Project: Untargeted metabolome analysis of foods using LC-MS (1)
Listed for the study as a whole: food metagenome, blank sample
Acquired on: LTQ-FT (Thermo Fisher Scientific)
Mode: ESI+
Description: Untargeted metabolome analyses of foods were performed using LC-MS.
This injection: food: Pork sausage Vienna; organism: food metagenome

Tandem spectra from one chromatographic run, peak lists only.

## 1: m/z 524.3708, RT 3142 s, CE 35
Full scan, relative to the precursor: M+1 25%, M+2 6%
#mass/charge,intensity
184.0719,34.8
216.1294,2.6
322.7336,2.3
385.0554,2.5
455.0040,3.0
498.5804,7.0
506.4514,68.1
507.3753,100.0
508.1976,3.6

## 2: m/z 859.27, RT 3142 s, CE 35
#mass/charge,intensity
444.3525,16.6
519.9429,26.9
573.2302,18.3
670.7544,37.5
684.3336,39.6
699.4069,13.2
741.3431,67.4
747.9976,14.7
752.6174,41.4
767.2909,15.4
777.1437,45.8
796.4783,13.8
797.4515,16.0
798.4848,15.4
800.3083,39.7
805.2214,22.2
814.1669,39.1
820.0688,100.0
822.7437,95.3
825.0866,13.2
834.0835,23.0
843.7080,51.4

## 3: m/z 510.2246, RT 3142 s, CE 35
#mass/charge,intensity
434.6548,2.3
476.8192,4.6
478.3004,2.8
487.9095,6.4
492.2954,100.0

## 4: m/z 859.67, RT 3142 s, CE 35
#mass/charge,intensity
549.0588,9.4
663.8892,15.3
670.7852,10.2
672.1176,10.7
684.3233,21.0
686.8186,10.0
688.8383,9.1
700.0607,11.5
704.0323,16.8
705.3225,20.1
732.5046,10.4
740.8777,19.3
742.1160,18.3
752.9800,18.9
805.2947,26.5
810.3929,38.6
822.7904,100.0
823.7267,20.9
826.5756,12.8
833.8523,10.1
843.4407,78.0
846.6882,17.6

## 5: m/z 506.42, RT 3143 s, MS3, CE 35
#mass/charge,intensity
163.1468,2.5
311.4763,3.4
447.3720,100.0

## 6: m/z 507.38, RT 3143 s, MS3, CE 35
#mass/charge,intensity
323.4702,100.0
448.1473,77.9
466.4151,14.5

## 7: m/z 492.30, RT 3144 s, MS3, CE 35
#mass/charge,intensity
241.6036,2.3
253.4951,3.0
285.3632,10.0
297.2517,100.0
299.2809,10.7
360.3412,4.4
394.0528,2.0
419.3431,3.1
438.5155,3.0
447.3158,2.2
448.4875,13.6
456.1391,3.9
464.4331,35.1
474.4600,11.5

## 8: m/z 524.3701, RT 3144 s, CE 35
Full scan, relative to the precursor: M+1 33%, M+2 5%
#mass/charge,intensity
183.9728,8.7
308.2056,4.5
506.3437,100.0
515.4745,12.0

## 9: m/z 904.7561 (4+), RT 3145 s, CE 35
#mass/charge,intensity
967.4333,9.1
1032.8025,10.6
1069.2601,9.3
1786.2108,20.5
1825.5886,10.6
1903.4476,81.1
1926.4799,19.7
1931.9127,16.2
1941.2987,23.7
1963.6713,35.6
1965.6506,9.3
1967.9052,23.9
1969.4174,100.0
1973.0123,20.4
1974.8298,34.8
1979.3741,28.1
1980.4460,89.7
1986.9371,8.8
1990.0883,29.6
1990.8339,16.6
1992.6682,50.6
1998.3314,8.0

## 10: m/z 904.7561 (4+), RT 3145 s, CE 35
#mass/charge,intensity
740.7642,9.5
741.4852,9.5
776.7928,15.0
844.1501,10.3
890.9619,16.2
926.6570,16.1
967.6599,18.6
968.7622,10.0
996.3594,9.5
1032.9446,30.3
1034.0076,10.6
1058.4153,10.3
1068.4370,27.4
1124.8191,42.2
1220.5341,11.0
1367.6334,9.2
1910.1667,18.1
1940.3483,89.9
1983.1306,51.7
1985.5717,9.9
1987.4410,100.0
1992.8010,21.2

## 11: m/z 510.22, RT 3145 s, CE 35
#mass/charge,intensity
412.2372,2.4
466.5323,2.0
478.3132,6.4
492.3622,100.0
493.6948,6.4
501.3918,2.3

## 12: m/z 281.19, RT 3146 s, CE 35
#mass/charge,intensity
201.2086,21.7
218.1996,10.0
234.1313,100.0
235.1371,9.1
263.1932,7.4

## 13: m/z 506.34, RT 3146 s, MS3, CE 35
#mass/charge,intensity
163.0713,11.1
311.4606,10.9
431.9751,3.8
447.3163,100.0
461.2880,4.7
462.4370,4.3
487.8461,2.4

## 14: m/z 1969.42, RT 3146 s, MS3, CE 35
#mass/charge,intensity
1889.5596,6.8
1906.6604,4.8
1929.2742,100.0
1932.5403,2.0
1944.5530,3.4
1945.5784,6.7
1948.8667,31.1
1950.6094,3.3
1958.9214,3.2
1964.8081,6.2

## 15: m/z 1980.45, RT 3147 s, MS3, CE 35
#mass/charge,intensity
1769.1492,59.2
1857.6675,2.2
1865.3677,2.2
1867.7107,100.0
1872.9980,5.8
1875.7715,46.9
1884.9534,5.8
1900.4543,4.2
1908.7681,3.2
1915.6392,2.2
1940.5437,3.3
1943.2361,14.3
1946.7607,3.2
1949.4231,6.7
1952.1829,3.1
1954.0142,70.9
1957.5127,2.4
1967.5061,5.9
1970.6331,13.7
1972.2786,20.0
1976.9563,5.6

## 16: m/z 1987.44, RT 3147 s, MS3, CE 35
#mass/charge,intensity
1804.8813,8.5
1809.7598,2.8
1849.1614,4.1
1855.6311,5.9
1860.9519,3.4
1865.2874,12.4
1876.9343,11.9
1898.1860,5.6
1909.1455,4.4
1924.4021,3.0
1933.5676,13.6
1934.3103,3.6
1937.9255,6.2
1953.7590,11.5
1954.4431,32.1
1957.1497,11.7
1964.9988,70.7
1965.8103,11.6
1967.9268,6.2
1969.2854,8.0
1971.9934,7.4
1979.4531,100.0

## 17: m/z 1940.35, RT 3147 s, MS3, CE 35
#mass/charge,intensity
850.9033,8.5
1786.1262,4.9
1805.7048,3.6
1830.6414,7.4
1832.8616,5.1
1841.8740,7.2
1889.1775,7.4
1891.5789,13.6
1900.0193,44.4
1901.7725,54.0
1902.7844,2.7
1904.6184,100.0
1906.2856,4.6
1908.0247,3.5
1910.2937,19.5
1911.9187,4.0
1915.8472,6.1
1921.4260,3.9
1925.6057,15.3
1927.3572,4.2
1928.7429,35.0
1934.5286,2.4

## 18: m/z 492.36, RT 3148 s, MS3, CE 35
#mass/charge,intensity
231.8481,26.4
269.4391,12.6
271.4352,15.6
285.2979,11.8
297.2939,62.2
322.2726,7.7
432.3861,16.2
456.2792,15.9
457.3578,31.1
464.3661,100.0

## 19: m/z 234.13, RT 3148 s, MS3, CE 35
#mass/charge,intensity
159.2045,2.0
201.0775,100.0

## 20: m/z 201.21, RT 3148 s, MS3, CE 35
#mass/charge,intensity
104.9511,9.4
119.1229,5.5
129.2592,2.5
133.1115,9.9
145.0736,100.0
159.0639,97.1
173.1873,2.4
186.3271,9.1

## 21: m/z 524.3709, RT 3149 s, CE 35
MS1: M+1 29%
#mass/charge,intensity
184.0826,13.5
506.4771,100.0

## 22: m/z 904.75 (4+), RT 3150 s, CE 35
#mass/charge,intensity
762.9199,10.4
776.5544,16.1
805.6352,11.8
819.7693,12.1
833.6913,10.3
967.4948,30.0
968.8657,10.8
977.5151,11.4
996.4203,13.0
1032.8663,44.6
1058.2412,22.6
1068.6580,40.1
1081.9294,11.3
1124.6270,29.1
1220.6978,10.2
1368.6703,16.7
1923.6462,18.7
1934.1477,27.8
1973.0626,15.4
1975.9418,9.8
1994.2429,27.2
1996.5221,100.0

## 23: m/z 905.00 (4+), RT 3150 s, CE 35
#mass/charge,intensity
741.6126,10.7
833.6258,10.0
872.3591,8.8
967.7534,11.6
968.8052,11.3
1032.8734,26.1
1068.5836,7.7
1125.0820,9.3
1840.4603,8.6
1857.3074,8.9
1890.6974,7.8
1926.8811,26.1
1930.4113,16.7
1935.2479,17.5
1939.4324,17.3
1944.8580,17.8
1959.3365,12.4
1972.6482,14.8
1976.3352,100.0
1979.5043,15.5
1985.9232,10.6
1999.6908,12.7

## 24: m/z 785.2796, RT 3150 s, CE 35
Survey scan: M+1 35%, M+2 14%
#mass/charge,intensity
415.0084,2.3
460.4868,9.4
478.3638,100.0
609.4051,2.3
671.7740,10.7
684.2720,6.3
697.4355,3.3
709.1951,4.2
736.5551,2.7
739.7653,4.1
756.5103,2.8
766.0359,2.2
767.5021,7.4

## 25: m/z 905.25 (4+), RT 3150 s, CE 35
#mass/charge,intensity
804.9255,4.6
883.0008,3.9
890.6341,6.1
926.3757,4.4
967.7547,12.5
996.4107,4.8
997.1572,3.8
1033.1499,9.4
1034.1050,4.2
1058.2771,5.4
1068.2838,12.0
1069.2097,5.6
1079.5383,4.0
1125.3518,6.3
1368.0989,4.4
1887.4943,12.2
1896.8723,4.0
1967.0901,4.9
1970.0076,100.0
1977.3165,7.1
1978.0397,7.4
1997.8185,6.1

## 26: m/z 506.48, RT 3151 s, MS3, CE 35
#mass/charge,intensity
311.4146,6.7
447.3996,100.0

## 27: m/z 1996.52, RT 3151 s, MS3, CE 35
#mass/charge,intensity
949.9248,2.7
1728.3735,3.3
1805.7712,4.1
1820.9346,4.0
1834.0867,36.7
1853.6270,4.8
1868.0525,19.3
1898.7361,6.6
1904.9470,3.0
1908.1853,4.3
1930.5034,20.3
1939.4785,5.3
1940.6619,100.0
1954.0107,2.7
1954.7166,8.4
1956.9817,2.9
1964.5259,3.8
1968.9724,10.2
1973.8171,4.8
1977.3953,42.6
1981.4680,5.0
1988.2407,4.1

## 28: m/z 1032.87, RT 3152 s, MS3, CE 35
#mass/charge,intensity
428.5974,7.6
512.5451,16.1
522.6199,15.9
540.4753,29.6
591.4042,16.5
652.9116,8.9
723.6914,44.5
742.4517,5.9
757.8666,6.5
763.1473,14.8
836.4460,17.9
846.5803,45.3
855.3146,26.1
884.1312,11.3
958.4528,34.0
967.7565,100.0
968.5172,7.0
1009.7225,10.9

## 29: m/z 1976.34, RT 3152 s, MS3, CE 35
#mass/charge,intensity
1649.3394,2.3
1847.3574,6.0
1850.7566,8.5
1898.9199,4.9
1909.3098,3.6
1912.6843,6.2
1929.9939,2.2
1942.9783,8.5
1944.2578,18.2
1950.0417,13.7
1953.8875,49.3
1955.9421,2.7
1959.7571,100.0
1962.5181,3.9
1968.2932,10.1
1972.6624,6.6
1973.3567,7.6

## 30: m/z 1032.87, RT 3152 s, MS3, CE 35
#mass/charge,intensity
487.6452,16.5
514.6895,12.6
524.9896,26.0
540.4285,16.7
594.5597,21.5
610.4749,7.3
697.5121,21.1
812.1844,11.4
910.9645,100.0
927.8002,24.7
949.4652,45.2
958.2316,59.9
958.8386,65.3
967.6770,26.2
1022.9933,40.5

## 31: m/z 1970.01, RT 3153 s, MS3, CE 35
#mass/charge,intensity
1530.9565,3.1
1740.0698,4.5
1805.9539,5.4
1826.2607,4.1
1848.7644,48.0
1873.4255,23.9
1878.2085,3.4
1879.4727,3.2
1883.8516,3.8
1893.6321,5.3
1894.8281,3.0
1913.5308,83.4
1915.7566,7.8
1918.9097,6.0
1932.5935,61.1
1933.9182,14.4
1941.4392,22.7
1951.6560,4.3
1960.7007,33.8
1962.3616,94.2
1964.1003,6.8
1965.9099,100.0

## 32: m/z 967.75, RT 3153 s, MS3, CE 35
#mass/charge,intensity
479.4771,35.1
514.2537,39.6
563.2826,16.0
592.3260,16.6
611.5052,16.6
628.8080,46.1
723.7504,19.8
724.7214,11.1
731.7648,10.9
776.8672,18.2
795.7281,9.9
802.6379,25.2
808.8975,25.0
818.9299,24.6
820.7105,12.2
836.5972,29.7
853.4664,10.0
854.7224,100.0
932.9533,13.7
950.0894,9.1
950.7377,15.5
951.8464,75.8

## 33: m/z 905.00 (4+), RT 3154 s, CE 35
#mass/charge,intensity
741.5396,12.3
855.3873,15.1
890.9508,17.3
926.5056,18.0
967.5513,27.0
1033.0100,36.4
1033.9365,17.9
1068.3436,14.8
1069.3367,12.0
1081.9534,13.8
1124.7817,27.7
1221.3934,15.3
1858.8568,24.1
1879.8165,12.2
1887.4415,43.1
1926.5966,19.0
1928.2351,100.0
1936.2112,29.1
1941.5243,54.7
1964.6023,70.2
1975.7997,26.7
1988.8635,51.2

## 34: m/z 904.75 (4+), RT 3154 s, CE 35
#mass/charge,intensity
833.5654,12.2
883.2169,11.3
890.9191,16.5
926.4659,11.5
967.6435,47.0
968.7087,14.6
989.6203,13.1
996.2695,14.7
1032.6729,22.6
1033.4724,33.2
1038.8597,12.7
1058.4541,19.6
1068.5181,17.1
1124.5232,14.6
1125.2325,24.2
1239.8867,15.8
1922.5388,30.2
1930.2483,100.0
1965.0559,36.3
1966.7557,18.8
1969.6637,11.5
1986.5725,63.4

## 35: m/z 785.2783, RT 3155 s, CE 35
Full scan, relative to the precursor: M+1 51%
#mass/charge,intensity
235.0616,2.3
404.2974,3.3
450.4224,2.9
460.5089,5.6
478.3264,100.0
580.0500,5.3
583.7977,3.1
647.3890,2.2
650.5107,4.1
669.7474,2.5
696.7841,2.2
752.3604,3.1
753.4689,2.1
767.0346,5.3
767.6469,2.7
768.5195,10.9
771.0609,2.5

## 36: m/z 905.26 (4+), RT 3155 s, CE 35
#mass/charge,intensity
741.1895,26.7
834.2565,25.5
844.0236,24.9
872.3227,28.7
926.9660,26.1
967.7485,42.9
968.7883,29.6
1032.9287,68.3
1033.8853,27.2
1058.2799,22.5
1068.3684,29.7
1069.0829,33.4
1082.2778,20.3
1124.8574,71.9
1125.6316,39.8
1937.0094,62.8
1958.0797,85.7
1966.6722,40.4
1969.9354,100.0
1972.7606,29.7
1979.8767,54.2
1981.9524,59.3

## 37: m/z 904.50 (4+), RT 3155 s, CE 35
#mass/charge,intensity
684.3538,21.9
891.0295,51.9
926.6142,19.7
967.5386,76.8
968.7661,24.5
1004.5742,34.6
1024.4863,20.4
1032.9286,70.3
1058.1721,27.5
1068.5242,79.8
1124.6605,88.5
1239.6538,31.8
1240.2976,23.0
1367.5732,22.8
1368.5880,19.1
1902.2858,39.4
1916.0818,55.3
1943.1375,52.8
1952.6439,23.6
1954.9061,100.0
1970.1785,89.8
1980.8693,29.7

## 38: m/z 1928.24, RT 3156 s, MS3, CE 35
#mass/charge,intensity
690.4333,2.5
998.0079,4.7
1654.5728,2.8
1709.3010,2.6
1733.5168,21.5
1791.4097,2.9
1827.4043,3.7
1844.3525,5.4
1858.0610,3.0
1859.9531,5.0
1864.1338,16.9
1873.4812,14.9
1889.4839,3.1
1895.4128,2.3
1896.8936,28.3
1901.8630,100.0
1906.3965,2.6
1914.0874,3.5
1920.4016,2.9

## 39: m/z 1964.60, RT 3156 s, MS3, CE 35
#mass/charge,intensity
1322.1453,4.2
1808.4895,9.0
1836.3164,47.7
1839.4441,3.1
1846.9705,25.9
1858.8035,9.3
1860.7405,6.4
1861.5725,10.7
1884.3552,14.0
1889.6687,33.5
1896.1472,32.0
1903.0073,18.6
1912.3777,4.7
1915.0281,29.7
1924.0498,94.4
1934.7791,7.3
1951.1416,30.4
1953.2166,100.0
1954.5044,95.9
1955.7390,4.2
1957.4294,27.5
1961.0627,4.5

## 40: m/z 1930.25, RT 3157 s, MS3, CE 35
#mass/charge,intensity
1647.1787,3.1
1722.0298,3.0
1723.8630,3.3
1769.0691,33.8
1807.5823,5.0
1827.4294,4.8
1834.4648,3.8
1839.0457,2.3
1853.0264,7.2
1868.0667,84.0
1871.6973,9.0
1875.6223,7.0
1879.1182,17.4
1880.2900,54.5
1882.4658,6.6
1884.4397,100.0
1886.9607,5.9
1890.9211,6.3
1891.7146,23.8
1898.0183,5.6

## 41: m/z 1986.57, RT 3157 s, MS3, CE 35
#mass/charge,intensity
567.3693,6.0
1829.3110,9.2
1833.1943,5.6
1855.6226,14.7
1875.8347,7.1
1886.6460,94.8
1887.8005,14.1
1888.6616,8.4
1899.4731,13.5
1917.3022,24.9
1918.5786,23.0
1951.2800,42.4
1958.9250,7.4
1964.4587,8.4
1966.5642,31.7
1968.8635,100.0
1969.9412,21.9
1972.1526,9.1
1973.2478,10.3
1980.3113,25.0
1981.2129,5.8
1982.6680,56.2

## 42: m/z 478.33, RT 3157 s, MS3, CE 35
#mass/charge,intensity
450.3751,30.2
460.3347,100.0

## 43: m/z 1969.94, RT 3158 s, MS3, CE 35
#mass/charge,intensity
1554.5693,2.5
1801.6592,12.6
1822.4355,2.5
1839.9373,100.0
1881.8008,9.3
1898.5938,2.7
1899.7046,6.5
1907.3965,7.0
1926.1006,12.4
1927.7024,33.2
1929.4175,6.3
1934.8022,4.0
1944.0005,5.7
1945.2927,16.2
1948.3870,2.8
1954.6541,57.0
1958.9304,72.7
1959.6238,8.9
1962.1387,3.8
1963.8208,6.2

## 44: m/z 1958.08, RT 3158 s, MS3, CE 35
#mass/charge,intensity
1724.7947,4.5
1742.7893,12.9
1780.7058,8.4
1788.7629,5.4
1809.8733,7.9
1814.5974,35.5
1820.1084,10.4
1823.3516,6.8
1839.7927,23.2
1841.1746,7.5
1842.1858,25.5
1869.0161,9.9
1874.1055,6.5
1888.7573,6.1
1904.8042,59.7
1929.6321,13.0
1938.0610,65.9
1941.3674,40.1
1948.8635,100.0
1950.2058,30.3
1952.7332,41.6
1956.1699,6.3

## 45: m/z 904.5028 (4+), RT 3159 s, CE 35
#mass/charge,intensity
776.5281,24.7
846.1572,18.7
967.8411,25.9
1032.7151,39.3
1033.6499,27.3
1068.5123,47.1
1125.1559,19.8
1240.0874,23.2
1367.8068,19.0
1884.7679,20.4
1889.0994,100.0
1898.2384,39.3
1921.7806,69.5
1927.6498,49.2
1952.1946,23.0
1953.5364,18.7
1961.1204,30.2
1962.4564,71.4
1968.9545,21.2
1977.9652,17.2
1985.6882,66.0
1994.9163,84.3

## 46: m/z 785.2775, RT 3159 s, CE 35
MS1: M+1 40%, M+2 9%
#mass/charge,intensity
258.7237,22.5
460.4359,45.0
478.3946,100.0
767.4553,25.0

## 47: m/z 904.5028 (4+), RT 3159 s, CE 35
#mass/charge,intensity
741.3589,20.2
763.3493,20.8
855.3784,19.2
890.7783,22.2
967.7151,60.0
1004.2268,24.9
1032.9578,95.7
1058.0596,21.6
1068.7401,100.0
1081.6985,16.9
1124.3898,40.1
1125.1373,32.1
1367.3983,19.2
1830.1019,17.9
1900.1189,76.5
1932.7609,20.6
1948.3629,35.1
1952.2332,27.9
1967.4910,31.2
1976.5128,25.5
1977.3528,29.0
1997.9894,44.6

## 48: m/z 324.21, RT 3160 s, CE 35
#mass/charge,intensity
212.1344,2.8
268.1392,100.0
306.1958,3.4

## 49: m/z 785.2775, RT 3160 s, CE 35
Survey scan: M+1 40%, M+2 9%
#mass/charge,intensity
479.2773,30.1
605.9026,77.8
713.6472,5.8
718.1186,21.3
771.4626,100.0

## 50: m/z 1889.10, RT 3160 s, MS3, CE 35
#mass/charge,intensity
1130.3481,13.8
1595.4247,6.4
1651.3995,7.6
1652.1898,9.8
1729.7228,7.0
1790.1819,16.6
1790.8615,10.5
1801.2147,9.0
1806.8695,12.2
1811.8932,27.4
1814.3081,30.4
1821.2865,8.8
1822.9814,11.8
1831.0332,42.4
1844.0345,8.0
1855.5942,23.4
1859.4449,15.7
1872.4388,10.3
1875.1200,100.0
1879.7301,25.4
1884.6144,25.8
1885.3810,9.5

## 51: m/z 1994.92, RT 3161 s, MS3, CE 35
#mass/charge,intensity
1744.7932,22.3
1792.8376,4.0
1831.4128,2.8
1860.5002,7.6
1871.6924,3.2
1883.9829,5.6
1885.2744,2.8
1894.2893,6.1
1900.4546,4.3
1903.4548,7.4
1904.7976,2.8
1937.3906,10.4
1947.7249,3.3
1965.6719,66.3
1969.3167,11.1
1978.0286,19.9
1982.2356,7.5
1984.7400,9.5
1985.9666,79.5
1988.3792,53.0
1990.0178,100.0
1992.5715,3.5

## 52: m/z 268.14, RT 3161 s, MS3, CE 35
#mass/charge,intensity
212.0902,100.0
252.2142,5.9

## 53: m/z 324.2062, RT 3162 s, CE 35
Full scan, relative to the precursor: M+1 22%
#mass/charge,intensity
212.0409,3.2
268.1545,100.0

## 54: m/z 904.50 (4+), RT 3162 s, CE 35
#mass/charge,intensity
821.2231,36.5
855.2184,27.4
883.1224,49.4
890.6068,32.4
926.3885,78.2
967.6019,100.0
1032.9087,85.7
1058.0840,46.9
1068.1771,44.3
1069.0072,27.1
1124.9469,83.4
1239.7737,37.6
1873.2423,30.2
1890.4701,60.3
1895.6008,46.3
1906.8053,39.8
1924.9270,37.4
1959.1614,34.4
1966.9553,35.2
1968.4677,39.2
1977.6232,33.0
1997.7113,78.5

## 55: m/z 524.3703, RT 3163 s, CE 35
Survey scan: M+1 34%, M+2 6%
#mass/charge,intensity
184.0943,12.9
429.2578,2.5
498.3629,2.2
503.6015,2.5
506.4656,100.0
507.5256,69.1
509.2315,4.8

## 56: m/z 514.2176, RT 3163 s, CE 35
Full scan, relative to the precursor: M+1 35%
#mass/charge,intensity
361.3527,4.9
375.2090,100.0
377.3536,2.4
481.7881,3.7
482.4022,9.1
496.1249,5.3

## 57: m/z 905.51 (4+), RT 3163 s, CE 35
#mass/charge,intensity
776.5794,36.3
820.5362,38.8
834.1315,58.9
843.8830,42.2
855.9055,45.2
872.0575,43.8
890.8333,67.5
967.7940,90.7
968.7545,33.5
996.5005,48.2
1033.0326,88.6
1033.8851,59.3
1058.5220,48.7
1068.6249,44.4
1124.5553,44.3
1125.3823,77.1
1240.0654,58.9
1367.5851,42.0
1368.7511,49.2
1930.3929,66.5
1972.6676,87.2
1999.1410,100.0

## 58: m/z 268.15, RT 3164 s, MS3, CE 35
#mass/charge,intensity
212.1386,100.0
252.1425,4.9

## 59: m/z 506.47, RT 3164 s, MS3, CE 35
#mass/charge,intensity
163.0291,7.3
447.5031,100.0
448.3442,52.7

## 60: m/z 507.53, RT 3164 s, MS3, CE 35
#mass/charge,intensity
133.6077,7.7
229.0643,2.9
240.1118,3.5
268.3064,3.2
295.1487,16.0
312.4757,2.1
447.4306,15.6
448.3611,100.0
465.1694,8.5
467.7694,5.7
489.0954,8.6

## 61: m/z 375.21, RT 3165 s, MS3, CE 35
#mass/charge,intensity
149.6420,3.2
177.1410,5.7
192.1569,8.2
210.1113,36.5
237.0822,4.6
251.1344,4.3
273.2669,4.0
286.1557,2.7
287.2757,10.8
297.2678,7.7
300.0705,5.1
301.1702,8.9
311.1631,3.6
313.4775,2.8
314.5002,4.2
315.2495,7.6
316.4410,7.5
329.2709,3.0
339.1830,20.8
347.3685,5.3
357.2680,100.0
360.2288,34.5

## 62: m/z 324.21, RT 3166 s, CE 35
#mass/charge,intensity
268.2063,100.0

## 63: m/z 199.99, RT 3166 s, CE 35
#mass/charge,intensity
158.8933,100.0
182.0359,2.5
